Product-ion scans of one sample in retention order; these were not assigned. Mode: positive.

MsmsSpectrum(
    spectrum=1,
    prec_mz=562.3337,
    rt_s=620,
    peak_mz=np.array([164.9106, 282.2812, 311.3221, 411.2749, 503.2794, 515.3237, 559.3792, 559.5200, 559.7638, 559.8818, 560.3306, 560.3840, 560.5186, 560.8098]),
    rel=np.array([0.072, 0.109, 0.084, 0.070, 0.088, 0.200, 1.000, 0.506, 0.072, 0.118, 0.077, 0.462, 0.341, 0.070])
)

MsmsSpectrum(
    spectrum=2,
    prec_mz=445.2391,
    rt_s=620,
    peak_mz=np.array([142.9982, 158.9646, 199.8154, 216.1159, 237.1296, 273.8940, 340.2878, 341.1866, 356.9958, 376.9716, 399.2274, 443.2971, 443.3349, 445.2432]),
    rel=np.array([0.062, 0.048, 0.065, 0.062, 0.056, 0.073, 0.062, 0.048, 0.054, 0.058, 0.142, 0.323, 0.198, 1.000])
)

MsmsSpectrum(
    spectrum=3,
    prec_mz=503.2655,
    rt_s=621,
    peak_mz=np.array([225.0924, 293.1352, 297.9827, 305.1525, 336.9836, 361.3316, 369.2276, 399.2344, 437.1915, 457.1945, 457.2782, 487.4943, 499.9933, 501.3403]),
    rel=np.array([0.287, 0.404, 0.255, 0.213, 0.277, 0.213, 0.287, 0.372, 0.468, 0.234, 1.000, 0.255, 0.287, 0.766])
)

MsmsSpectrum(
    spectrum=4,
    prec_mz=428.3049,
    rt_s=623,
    peak_mz=np.array([140.9771, 163.1077, 178.9974, 226.9320, 226.9510, 261.0674, 275.1988, 368.9244, 383.2724, 402.0049, 426.2163, 426.2882, 428.3072]),
    rel=np.array([0.361, 0.375, 0.417, 0.361, 0.319, 0.222, 0.389, 0.278, 0.292, 0.417, 0.417, 0.222, 1.000])
)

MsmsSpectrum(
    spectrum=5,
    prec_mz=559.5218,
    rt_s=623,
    peak_mz=np.array([90.9765, 117.0930, 170.9659, 175.9436, 181.9525, 286.9566, 326.8849, 360.1809, 457.2842, 516.3301, 556.3760, 557.3336, 557.3970, 559.5196]),
    rel=np.array([0.080, 0.086, 0.080, 0.078, 0.096, 0.088, 0.094, 0.075, 0.123, 0.193, 0.134, 0.150, 0.179, 1.000])
)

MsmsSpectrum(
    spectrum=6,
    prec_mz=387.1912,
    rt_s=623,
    peak_mz=np.array([80.9438, 90.9745, 198.0954, 341.1884, 342.1845, 343.1598, 385.2158, 385.2538, 385.2947]),
    rel=np.array([0.083, 0.128, 0.149, 0.314, 0.079, 0.066, 0.298, 1.000, 0.318])
)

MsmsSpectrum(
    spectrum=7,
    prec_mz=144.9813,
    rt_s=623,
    peak_mz=np.array([121.9645, 131.9615, 132.9548, 144.9816]),
    rel=np.array([1.000, 0.199, 0.040, 0.367])
)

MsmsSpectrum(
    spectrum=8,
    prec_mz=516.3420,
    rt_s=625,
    peak_mz=np.array([90.9760, 133.0877, 235.1127, 283.2583, 289.2057, 315.2040, 425.2522, 451.0280, 455.0365, 469.3183, 479.2948, 489.7345, 513.4865, 514.5180]),
    rel=np.array([0.511, 0.575, 0.511, 0.468, 0.617, 0.575, 0.511, 0.638, 0.489, 1.000, 0.553, 0.489, 0.596, 0.511])
)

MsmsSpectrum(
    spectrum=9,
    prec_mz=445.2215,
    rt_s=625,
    peak_mz=np.array([83.0812, 89.0616, 278.1781, 329.1358, 341.1863, 353.2273, 390.6767, 397.2666, 399.2370, 400.2296, 402.8822, 439.8303, 442.7252, 443.2947]),
    rel=np.array([0.236, 0.236, 0.193, 0.350, 0.236, 0.164, 0.279, 0.150, 0.386, 0.186, 0.136, 0.157, 0.286, 1.000])
)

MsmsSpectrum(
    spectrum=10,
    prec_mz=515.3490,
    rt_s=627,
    peak_mz=np.array([138.0669, 158.1237, 189.0131, 256.2662, 325.8113, 343.2226, 448.0207, 453.2296, 512.4986, 513.0003, 513.2374, 513.3383, 513.6191, 515.3549]),
    rel=np.array([0.040, 0.036, 0.052, 0.076, 0.042, 0.045, 0.038, 0.033, 0.067, 0.038, 0.047, 0.036, 0.042, 1.000])
)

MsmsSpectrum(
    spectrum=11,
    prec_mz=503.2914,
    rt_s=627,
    peak_mz=np.array([168.0755, 197.1123, 338.9623, 355.1891, 418.9846, 434.9593, 437.1864, 457.2772, 460.9600, 463.9942, 465.3499, 501.1852, 501.3206, 501.3764]),
    rel=np.array([0.596, 0.404, 0.404, 0.368, 0.386, 0.614, 0.368, 1.000, 0.579, 0.368, 0.333, 0.333, 0.491, 0.491])
)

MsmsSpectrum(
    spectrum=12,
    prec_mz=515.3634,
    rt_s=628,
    peak_mz=np.array([89.0552, 162.9085, 172.1125, 217.1073, 225.1354, 277.1909, 283.2542, 306.9574, 312.0506, 412.2774, 434.2289, 447.0029, 469.3088, 513.3320]),
    rel=np.array([0.718, 0.667, 0.897, 1.000, 0.692, 0.590, 0.564, 0.538, 0.590, 0.487, 0.590, 0.872, 0.744, 0.462])
)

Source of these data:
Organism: Homo sapiens
Instrument: maXis
Study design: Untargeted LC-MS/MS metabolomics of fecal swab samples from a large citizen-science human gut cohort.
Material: feces
Extract: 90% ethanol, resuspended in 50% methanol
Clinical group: healthy
Title: AmericanGut3K dataset
